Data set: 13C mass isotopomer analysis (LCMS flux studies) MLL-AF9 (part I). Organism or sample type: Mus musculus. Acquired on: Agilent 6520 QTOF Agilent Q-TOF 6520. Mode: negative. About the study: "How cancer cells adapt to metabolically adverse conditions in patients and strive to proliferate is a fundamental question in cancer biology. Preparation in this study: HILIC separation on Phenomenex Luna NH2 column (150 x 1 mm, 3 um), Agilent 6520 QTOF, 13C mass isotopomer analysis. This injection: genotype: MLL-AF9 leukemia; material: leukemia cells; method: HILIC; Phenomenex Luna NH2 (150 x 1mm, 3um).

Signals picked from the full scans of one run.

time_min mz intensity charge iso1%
32.89 393.276 1.5e3 - -
32.89 332.084 1.2e3 - -
32.93 824.503 1.8e3 - -
32.94 754.551 4.4e3 - -
32.94 289.062 1.8e3 - -
32.94 690.508 1.4e3 - -
32.99 707.518 1.2e3 - -
33.01 625.459 2.3e3 - -
33.03 289.057 2.1e3 - -
33.03 257.923 1.9e3 - -
33.03 235.178 1.5e3 - -
33.09 330.077 1.4e3 - -
33.11 866.589 1.3e3 - -
33.13 823.568 1.6e3 - -
33.13 331.099 1.6e3 - -
33.14 359.116 1.4e3 - -
33.16 822.591 2.9e3 - -
33.16 824.514 1.9e3 - -
33.18 793.567 1.6e3 - -
33.18 678.541 1.4e3 - -
33.18 644.594 1.3e3 - -
33.19 672.574 1.3e3 - -
33.19 826.500 1.2e3 - -
33.21 718.529 3.8e3 - -
33.23 466.154 2.0e3 - -
33.24 821.605 3.3e3 - -
33.24 702.518 2.3e3 - -
33.26 289.059 2.2e3 - -
33.28 863.659 1.3e3 - -
33.31 627.462 1.3e3 - -
33.33 347.088 1.3e3 - -
33.34 445.228 1.4e3 - -
33.34 325.181 1.4e3 - -
33.38 667.597 1.6e3 - -
33.41 465.147 4.8e3 - -
33.41 643.591 1.2e3 - -
33.43 331.099 1.6e3 - -
33.44 248.043 1.5e3 - -
33.44 359.116 1.4e3 - -
33.44 671.465 1.3e3 - -
33.46 443.236 2.7e3 - -
33.46 830.613 1.3e3 1 82
33.48 630.528 1.3e3 - -
33.49 271.155 1.3e3 - -
33.51 466.144 2.1e3 - -
33.51 671.602 1.2e3 - -
33.53 891.607 3.3e3 - -
33.53 890.641 2.3e3 - -
33.53 678.548 1.4e3 - -
33.53 629.518 1.4e3 - -
33.53 249.973 1.3e3 - -
33.53 332.915 1.3e3 - -
33.54 345.089 2.7e3 - -
33.56 703.517 1.4e3 - -
33.58 261.057 1.7e3 - -
33.59 525.145 1.5e3 - -
33.59 826.504 1.4e3 - -
33.61 822.605 1.7e3 1 47
33.61 675.337 1.5e3 - -
33.61 445.230 1.3e3 - -
33.64 407.155 1.5e3 - -
33.69 330.084 1.2e3 - -
33.73 581.078 1.8e3 - -
33.76 892.607 2.1e3 - -
33.76 667.602 1.4e3 - -
33.78 824.502 2.7e3 - -
33.78 830.619 1.4e3 - -
33.79 249.976 1.2e3 - -
33.83 629.507 1.8e3 - -
33.84 210.931 1.4e3 - -
33.86 866.590 1.6e3 - -
33.86 129.091 1.5e3 - -
33.91 330.080 1.5e3 - -
33.93 443.236 2.7e3 - -
33.93 445.222 1.2e3 - -
33.99 466.154 1.9e3 - -
33.99 359.114 1.4e3 - -
34.01 423.092 1.3e3 - -
34.03 311.170 1.4e3 - -
34.03 197.807 1.2e3 - -
34.03 215.031 1.2e3 - -
34.06 850.659 1.7e3 - -
34.06 331.098 1.4e3 - -
34.08 865.590 2.5e3 - -
34.08 793.569 2.2e3 - -
34.09 401.046 1.8e3 1 24
34.11 825.503 1.4e3 - -
34.13 688.611 1.8e3 - -
34.14 347.088 1.3e3 - -
34.16 672.581 1.3e3 - -
34.18 604.480 1.4e3 - -
34.19 466.126 1.8e3 - -
34.21 345.090 2.9e3 - -
34.24 793.571 2.2e3 - -
34.24 445.228 1.5e3 - -
34.24 271.152 1.3e3 - -
34.26 345.085 2.5e3 - -
34.28 866.583 1.3e3 - -
34.31 466.147 2.0e3 - -
34.31 444.236 1.2e3 - -
34.33 702.517 2.2e3 - -
34.33 389.306 1.4e3 - -
34.34 672.589 1.4e3 - -
34.36 232.923 2.3e3 - -
34.36 643.589 1.4e3 - -
34.54 198.953 1.3e3 - -
34.61 604.480 1.8e3 - -
34.66 465.148 4.2e3 - -
34.68 274.050 1.8e3 - -
34.68 198.954 1.3e3 - -
34.69 580.083 1.5e3 - -
34.69 672.581 1.4e3 - -
34.69 271.156 1.4e3 - -
34.71 997.016 2.7e3 - -
34.78 517.146 1.5e3 - -
34.78 630.508 1.3e3 - -
34.81 443.234 2.5e3 - -
34.88 347.091 1.4e3 - -
